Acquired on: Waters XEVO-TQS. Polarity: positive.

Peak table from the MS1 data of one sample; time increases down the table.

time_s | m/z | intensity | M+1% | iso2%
143 | 156.389 | 5.8e6 | - | -
145 | 169.437 | 1.1e7 | - | -
145 | 228.121 | 1.0e7 | - | -
145 | 198.685 | 9.5e6 | - | -
145 | 259.195 | 9.4e6 | - | -
145 | 228.373 | 8.5e6 | - | -
145 | 228.436 | 6.7e6 | - | -
145 | 264.553 | 6.2e6 | - | -
145 | 264.616 | 5.2e6 | - | -
147 | 227.175 | 4.0e7 | 25 | -
147 | 227.112 | 3.9e7 | 31 | -
147 | 227.049 | 3.9e7 | 35 | -
147 | 226.986 | 3.9e7 | 45 | -
147 | 226.860 | 3.8e7 | - | -
147 | 227.238 | 3.7e7 | 26 | -
147 | 226.797 | 3.6e7 | - | -
147 | 226.923 | 3.6e7 | - | -
147 | 227.365 | 3.5e7 | 29 | -
147 | 227.302 | 3.4e7 | 29 | -
147 | 226.734 | 3.3e7 | - | -
147 | 226.671 | 2.8e7 | - | -
147 | 227.428 | 2.5e7 | 39 | -
147 | 226.608 | 2.3e7 | - | -
147 | 226.545 | 1.3e7 | - | -
147 | 227.995 | 1.1e7 | - | -
147 | 228.184 | 1.1e7 | - | -
147 | 228.058 | 1.1e7 | - | -
147 | 228.310 | 9.8e6 | - | -
147 | 118.000 | 6.7e6 | - | -
147 | 118.126 | 6.6e6 | - | -
149 | 157.272 | 1.5e7 | - | -
149 | 156.578 | 1.4e7 | - | -
149 | 228.247 | 9.5e6 | - | -
149 | 149.455 | 6.9e6 | - | -
149 | 117.874 | 6.7e6 | - | -
149 | 118.189 | 6.5e6 | - | -
149 | 118.315 | 6.1e6 | - | -
149 | 118.063 | 6.0e6 | - | -
151 | 157.083 | 1.7e7 | - | -
151 | 156.893 | 1.7e7 | - | -
151 | 156.767 | 1.6e7 | - | -
151 | 157.398 | 1.1e7 | - | -
151 | 156.515 | 1.0e7 | - | -
151 | 157.461 | 8.0e6 | - | -
151 | 169.500 | 7.4e6 | - | -
151 | 117.811 | 6.2e6 | - | -
151 | 118.252 | 6.1e6 | - | -
151 | 182.801 | 5.9e6 | - | -
153 | 157.146 | 1.8e7 | - | -
153 | 157.020 | 1.7e7 | - | -
153 | 156.957 | 1.7e7 | - | -
153 | 157.209 | 1.6e7 | - | -
153 | 156.704 | 1.6e7 | - | -
153 | 156.641 | 1.5e7 | - | -
153 | 156.830 | 1.5e7 | - | -
153 | 157.335 | 1.2e7 | - | -
153 | 183.179 | 8.9e6 | - | -
153 | 182.990 | 8.7e6 | - | -
153 | 183.053 | 7.9e6 | - | -
153 | 182.927 | 7.8e6 | - | -
153 | 182.675 | 7.6e6 | - | -
153 | 183.368 | 7.5e6 | - | -
153 | 183.305 | 7.4e6 | - | -
153 | 182.611 | 5.9e6 | - | -
155 | 169.059 | 2.0e7 | - | -
155 | 183.116 | 8.8e6 | - | -
155 | 183.242 | 8.0e6 | - | -
155 | 182.738 | 7.6e6 | - | -
155 | 182.864 | 7.4e6 | - | -
155 | 138.739 | 6.9e6 | - | -
155 | 139.054 | 6.8e6 | - | -
155 | 138.991 | 6.6e6 | - | -
155 | 139.244 | 6.5e6 | - | -
155 | 318.127 | 5.0e6 | - | -
157 | 170.194 | 6.2e6 | - | -
157 | 170.131 | 5.9e6 | - | -
157 | 210.094 | 5.7e6 | - | -
157 | 210.283 | 5.3e6 | - | -
157 | 210.346 | 5.2e6 | - | -
157 | 459.554 | 5.1e6 | - | -
159 | 259.006 | 1.1e7 | - | -
159 | 258.943 | 1.0e7 | - | -
159 | 258.817 | 9.6e6 | - | -
159 | 258.565 | 6.2e6 | - | -
159 | 210.220 | 6.0e6 | - | -
159 | 210.157 | 5.4e6 | - | -
161 | 259.132 | 9.5e6 | - | -
161 | 259.321 | 8.9e6 | - | -
161 | 258.628 | 8.2e6 | - | -
161 | 209.968 | 6.0e6 | - | -
161 | 138.865 | 5.5e6 | - | -
163 | 208.266 | 8.5e6 | - | -
163 | 207.825 | 8.3e6 | - | -
163 | 139.117 | 7.2e6 | - | -
163 | 210.031 | 6.1e6 | - | -
163 | 259.447 | 6.0e6 | - | -
163 | 138.928 | 5.4e6 | - | -
165 | 202.026 | 9.6e6 | - | -
165 | 202.278 | 9.0e6 | - | -
165 | 202.089 | 8.1e6 | - | -
